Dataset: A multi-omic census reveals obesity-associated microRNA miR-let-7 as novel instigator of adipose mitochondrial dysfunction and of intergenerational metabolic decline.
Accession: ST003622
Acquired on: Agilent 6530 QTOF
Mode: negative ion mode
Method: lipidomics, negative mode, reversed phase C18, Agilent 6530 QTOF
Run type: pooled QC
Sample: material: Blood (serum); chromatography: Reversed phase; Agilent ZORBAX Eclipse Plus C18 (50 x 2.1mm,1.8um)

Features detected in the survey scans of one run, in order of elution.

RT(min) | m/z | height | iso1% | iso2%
0.78 | 249.153 | 1.9e3 | - | -
0.78 | 197.055 | 1.7e3 | - | -
0.78 | 456.998 | 1.6e3 | - | -
0.78 | 563.336 | 1.6e3 | - | -
0.78 | 373.170 | 1.5e3 | - | -
0.78 | 279.235 | 1.5e3 | - | -
0.78 | 447.233 | 1.3e3 | - | -
0.78 | 339.192 | 1.1e3 | - | -
0.79 | 353.221 | 2.2e3 | - | -
0.79 | 227.203 | 1.5e3 | - | -
0.79 | 403.212 | 1.5e3 | - | -
0.79 | 698.323 | 1.4e3 | - | -
0.79 | 415.309 | 1.3e3 | - | -
0.79 | 475.226 | 1.2e3 | - | -
0.79 | 621.319 | 1.2e3 | - | -
0.79 | 386.239 | 1.1e3 | - | -
0.79 | 499.333 | 1.1e3 | - | -
0.80 | 374.999 | 2.6e3 | - | -
0.80 | 293.056 | 2.4e3 | - | -
0.80 | 219.010 | 1.4e3 | - | -
0.80 | 359.011 | 1.3e3 | - | -
0.81 | 215.038 | 2.9e3 | - | -
0.81 | 543.355 | 2.7e3 | 36 | -
0.81 | 197.966 | 2.7e3 | - | -
0.81 | 217.122 | 2.5e3 | - | -
0.81 | 234.981 | 2.1e3 | - | -
0.81 | 620.305 | 1.9e3 | - | -
0.81 | 389.292 | 1.8e3 | - | -
0.81 | 155.006 | 1.7e3 | - | -
0.81 | 151.004 | 1.6e3 | - | -
0.81 | 306.030 | 1.6e3 | - | -
0.81 | 300.015 | 1.5e3 | - | -
0.81 | 138.023 | 1.4e3 | - | -
0.81 | 433.221 | 1.3e3 | - | -
0.81 | 686.323 | 1.2e3 | - | -
0.81 | 335.220 | 1.2e3 | - | -
0.81 | 295.230 | 3.0e3 | - | -
0.81 | 224.029 | 2.3e3 | - | -
0.81 | 377.157 | 1.8e3 | - | -
0.81 | 253.034 | 1.5e3 | - | -
0.81 | 777.463 | 1.5e3 | 46 | -
0.81 | 407.192 | 1.5e3 | - | -
0.81 | 255.016 | 1.4e3 | - | -
0.81 | 405.197 | 1.3e3 | - | -
0.82 | 585.331 | 3.0e3 | 37 | -
0.82 | 293.052 | 2.1e3 | - | -
0.82 | 733.448 | 1.7e3 | 60 | -
0.82 | 239.065 | 1.6e3 | - | -
0.82 | 146.978 | 1.5e3 | - | -
0.85 | 1162.185 | 3.0e3 | - | -
0.85 | 337.212 | 2.8e3 | - | -
0.85 | 209.008 | 1.4e3 | - | -
0.85 | 483.278 | 1.2e3 | - | -
0.86 | 1246.184 | 1.3e3 | - | -
0.86 | 1226.214 | 1.1e3 | - | -
0.86 | 981.747 | 2.8e3 | - | -
0.86 | 1214.180 | 1.6e3 | - | -
0.86 | 1077.983 | 1.2e3 | - | -
0.87 | 1024.041 | 2.9e3 | - | -
0.87 | 1186.149 | 2.1e3 | - | -
0.87 | 1198.186 | 1.5e3 | - | -
0.87 | 1015.990 | 1.4e3 | - | -
0.88 | 1092.140 | 2.8e3 | - | -
0.88 | 1051.951 | 1.9e3 | - | -
0.88 | 1116.142 | 1.3e3 | - | -
0.88 | 1212.201 | 1.1e3 | - | -
0.89 | 183.142 | 1.5e3 | - | -
0.90 | 335.146 | 1.6e3 | - | -
0.91 | 627.019 | 1.6e3 | - | -
0.91 | 381.236 | 2.7e3 | - | -
0.91 | 172.145 | 1.8e3 | - | -
0.91 | 710.334 | 1.1e3 | - | -
0.92 | 689.179 | 2.8e3 | - | -
0.92 | 116.975 | 2.5e3 | - | -
0.92 | 570.337 | 1.8e3 | - | -
0.92 | 539.000 | 1.6e3 | - | -
0.92 | 551.034 | 1.3e3 | - | -
0.92 | 417.039 | 1.3e3 | - | -
0.92 | 539.326 | 1.3e3 | - | -
0.92 | 474.270 | 1.2e3 | - | -
0.93 | 634.337 | 2.8e3 | 50 | -
0.93 | 545.017 | 2.4e3 | - | -
0.93 | 601.353 | 1.9e3 | - | -
0.93 | 267.197 | 1.8e3 | - | -
0.93 | 221.019 | 1.6e3 | - | -
0.93 | 233.030 | 1.5e3 | - | -
0.93 | 376.106 | 1.2e3 | - | -
0.93 | 118.974 | 1.1e3 | - | -
0.94 | 469.032 | 3.1e3 | - | -
0.94 | 291.011 | 2.9e3 | - | -
0.94 | 269.092 | 2.9e3 | - | -
0.94 | 325.198 | 2.8e3 | - | -
0.94 | 335.038 | 2.7e3 | - | -
0.94 | 609.360 | 2.5e3 | 47 | -
0.94 | 401.140 | 2.0e3 | - | -
0.94 | 373.023 | 1.8e3 | - | -
0.94 | 359.012 | 1.6e3 | - | -
0.94 | 293.057 | 1.5e3 | - | -
0.94 | 509.292 | 1.4e3 | - | -
0.94 | 422.140 | 1.3e3 | - | -
0.94 | 359.187 | 1.3e3 | - | -
0.94 | 621.001 | 1.2e3 | - | -
0.94 | 674.413 | 1.2e3 | - | -
0.94 | 382.016 | 1.2e3 | - | -
0.94 | 329.024 | 1.1e3 | - | -
0.94 | 132.870 | 1.1e3 | - | -
0.94 | 231.057 | 1.1e3 | - | -
0.95 | 165.044 | 3.1e3 | - | -
0.95 | 341.115 | 2.8e3 | - | -
0.95 | 499.174 | 2.5e3 | - | -
0.95 | 301.011 | 1.8e3 | - | -
0.95 | 777.494 | 1.5e3 | - | -
0.95 | 598.348 | 1.4e3 | - | -
0.95 | 311.170 | 1.3e3 | - | -
0.95 | 225.152 | 1.1e3 | - | -
0.96 | 375.185 | 3.0e3 | 30 | -
0.96 | 276.995 | 2.6e3 | - | -
0.96 | 389.289 | 2.4e3 | - | -
0.96 | 151.003 | 2.3e3 | - | -
0.96 | 653.303 | 2.2e3 | - | -
0.96 | 306.030 | 2.0e3 | - | -
0.96 | 203.033 | 1.3e3 | - | -
0.96 | 496.298 | 1.2e3 | - | -
0.96 | 311.176 | 1.2e3 | - | -
0.96 | 608.360 | 2.5e3 | - | -
0.96 | 101.008 | 2.5e3 | - | -
0.96 | 388.257 | 2.5e3 | - | -
0.96 | 172.035 | 2.4e3 | - | -
0.96 | 733.465 | 1.7e3 | - | -
0.97 | 505.270 | 2.8e3 | - | -
0.97 | 450.265 | 1.9e3 | - | -
0.97 | 753.190 | 1.9e3 | 49 | -
0.97 | 101.023 | 1.8e3 | - | -
0.97 | 239.130 | 1.4e3 | - | -
0.98 | 253.036 | 3.0e3 | - | -
0.98 | 300.014 | 1.8e3 | - | -
0.98 | 587.264 | 1.5e3 | - | -
0.98 | 365.037 | 1.3e3 | - | -
0.98 | 495.299 | 1.3e3 | - | -
0.98 | 636.316 | 1.2e3 | - | -
0.99 | 630.389 | 2.7e3 | - | -
0.99 | 155.004 | 2.5e3 | - | -
0.99 | 221.025 | 2.4e3 | - | -
0.99 | 235.172 | 2.2e3 | - | -
0.99 | 336.185 | 2.0e3 | - | -
0.99 | 818.339 | 1.9e3 | - | -
0.99 | 570.325 | 1.8e3 | - | -
0.99 | 212.102 | 1.4e3 | - | -
0.99 | 571.328 | 1.4e3 | - | -
0.99 | 161.050 | 1.2e3 | - | -
0.99 | 473.278 | 1.1e3 | - | -
0.99 | 447.214 | 1.1e3 | - | -
1.00 | 563.333 | 2.6e3 | - | -
1.00 | 209.158 | 2.0e3 | - | -
1.00 | 292.029 | 1.8e3 | - | -
1.00 | 340.129 | 1.7e3 | - | -
1.00 | 565.332 | 1.7e3 | - | -
1.00 | 499.274 | 1.5e3 | - | -
1.01 | 568.332 | 3.1e3 | - | -
1.01 | 185.157 | 2.2e3 | - | -
1.01 | 121.035 | 1.9e3 | - | -
1.01 | 419.276 | 1.9e3 | - | -
1.01 | 209.008 | 1.8e3 | - | -
1.01 | 303.160 | 1.8e3 | - | -
1.01 | 195.083 | 1.7e3 | - | -
1.01 | 510.307 | 1.5e3 | - | -
1.01 | 900.341 | 1.4e3 | - | -
1.01 | 1080.005 | 1.2e3 | - | -
1.01 | 173.082 | 1.1e3 | - | -
1.01 | 294.183 | 2.2e3 | - | -
1.01 | 181.013 | 2.1e3 | - | -
1.01 | 341.118 | 2.0e3 | - | -
1.01 | 645.382 | 1.5e3 | - | -
1.01 | 219.006 | 1.4e3 | - | -
1.02 | 760.339 | 2.6e3 | 43 | -
1.02 | 599.358 | 1.8e3 | - | -
1.02 | 766.356 | 1.7e3 | - | -
1.02 | 451.273 | 1.5e3 | - | -
1.02 | 490.282 | 1.4e3 | - | -
1.02 | 212.100 | 1.3e3 | - | -
1.02 | 665.394 | 1.1e3 | - | -
1.03 | 689.433 | 1.9e3 | - | -
1.03 | 824.361 | 1.6e3 | - | -
1.03 | 128.037 | 1.4e3 | - | -
1.03 | 569.335 | 1.2e3 | - | -
1.03 | 616.328 | 1.2e3 | - | -
1.04 | 475.220 | 2.8e3 | - | -
1.04 | 1179.678 | 2.2e3 | 68 | 36
1.04 | 183.009 | 1.2e3 | - | -
1.04 | 817.203 | 1.2e3 | - | -
1.04 | 280.109 | 1.2e3 | - | -
1.04 | 297.086 | 1.2e3 | - | -
1.04 | 455.247 | 1.1e3 | - | -
1.05 | 279.235 | 2.3e3 | - | -
1.05 | 236.978 | 1.7e3 | - | -
1.05 | 1261.678 | 1.4e3 | 58 | -
1.05 | 233.157 | 1.2e3 | - | -
1.05 | 598.339 | 1.2e3 | - | -
1.05 | 135.034 | 1.6e3 | - | -
1.05 | 709.368 | 1.4e3 | - | -
